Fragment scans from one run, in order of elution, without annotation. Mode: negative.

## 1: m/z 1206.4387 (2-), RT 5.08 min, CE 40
200.8176[1513] 214.0714[3559] 303.4330[1705] 334.9978[1528] 482.8235[1636] 772.4362[1662] 971.4561[1490] 1206.4421[10000]

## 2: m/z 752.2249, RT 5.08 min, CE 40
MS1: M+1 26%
128.0344[7925] 141.9006[3667] 168.0272[10000] 217.9313[3271] 224.8399[3772] 224.8617[3777] 367.2510[3367] 752.2305[5020]

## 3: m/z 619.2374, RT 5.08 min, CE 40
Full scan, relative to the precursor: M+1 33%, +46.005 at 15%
69.9438[508] 78.9578[715] 102.0551[1705] 127.0503[551] 128.0340[10000] 145.0756[503] 146.0449[2169] 232.1107[608] 239.0657[701] 275.0862[664] 332.1080[551] 601.2255[691] 619.2347[4338]

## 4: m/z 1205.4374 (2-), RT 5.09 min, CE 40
214.0712[10000] 303.4560[3093] 403.2289[1980] 502.4912[1927] 847.5790[2335] 1000.2285[2046] 1195.9332[2959] 2301.2900[3734]

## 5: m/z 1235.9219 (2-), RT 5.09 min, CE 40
177.0160[189] 214.0711[584] 221.0058[243] 280.0435[1398] 543.0832[363] 561.0963[166] 670.2083[251] 688.2177[391] 887.2672[247] 1091.3566[256] 1091.8557[217] 1141.8824[367] 1142.3746[324] 1235.9246[10000]

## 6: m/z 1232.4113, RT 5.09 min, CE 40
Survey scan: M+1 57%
85.0283[10000] 100.0395[4768] 109.0282[4666] 112.0391[1931] 113.0232[2654] 115.0026[3276] 126.0549[1978] 127.0387[7183] 154.0500[2883] 210.0085[1992] 214.0711[6060] 252.0192[1705] 296.0092[6064] 1232.4205[8843]

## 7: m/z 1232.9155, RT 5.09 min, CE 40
85.0284[9219] 99.0435[2372] 100.0392[4324] 109.0282[4082] 113.0233[1903] 115.0024[3582] 126.0546[1807] 127.0389[7427] 154.0502[2710] 210.0086[2052] 214.0715[5801] 253.9982[1677] 296.0093[5137] 1232.9135[10000]

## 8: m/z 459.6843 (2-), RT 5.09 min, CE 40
78.9578[1653] 88.0389[1008] 100.0389[1475] 128.0335[956] 129.0655[720] 147.0071[775] 221.7135[2759] 242.2645[805] 265.6775[770] 448.1535[750] 459.6826[10000] 760.1472[735] 838.8846[758] 904.8835[795]

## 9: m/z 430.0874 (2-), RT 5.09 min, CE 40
78.9579[10000] 92.2863[502] 98.9640[477] 134.0463[1284] 150.9917[557] 158.9242[561] 204.0521[600] 215.3256[563] 303.4565[1395] 307.9090[499] 339.0754[633] 382.5526[1954] 695.7026[764] 812.1083[767]

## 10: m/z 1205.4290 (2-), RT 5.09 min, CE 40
210.6134[3242] 214.0719[10000] 224.8562[4946] 394.0824[3176] 458.1148[3594] 730.7148[3328] 1025.0061[3157] 1213.4454[5339] 2114.6807[3862] 2300.5093[4449]

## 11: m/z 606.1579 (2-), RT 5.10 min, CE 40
85.0941[756] 91.3407[916] 96.9680[1802] 111.0191[1431] 128.0345[1273] 158.9242[3313] 236.7164[956] 303.4381[1105] 310.5446[890] 402.9939[1611] 606.1559[10000] 618.6558[936] 1162.8263[1158]

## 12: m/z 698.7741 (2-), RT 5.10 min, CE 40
100.0392[815] 112.0386[172] 127.0496[158] 128.0340[403] 129.0654[163] 142.0495[234] 154.0490[232] 184.0603[215] 202.0704[169] 238.1178[157] 282.1079[151] 371.1569[270] 689.7712[306] 698.7738[10000]

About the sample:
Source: Edwardsiella tarda
MS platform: Agilent 6470A
Preparation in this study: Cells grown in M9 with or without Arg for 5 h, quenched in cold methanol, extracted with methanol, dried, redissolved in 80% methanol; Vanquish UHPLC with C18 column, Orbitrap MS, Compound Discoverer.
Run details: treatment: exogenous L-arginine; material: Bacterial cells; time: 5 h; strain: ATCC 15947; medium: M9 minimal medium
Dataset: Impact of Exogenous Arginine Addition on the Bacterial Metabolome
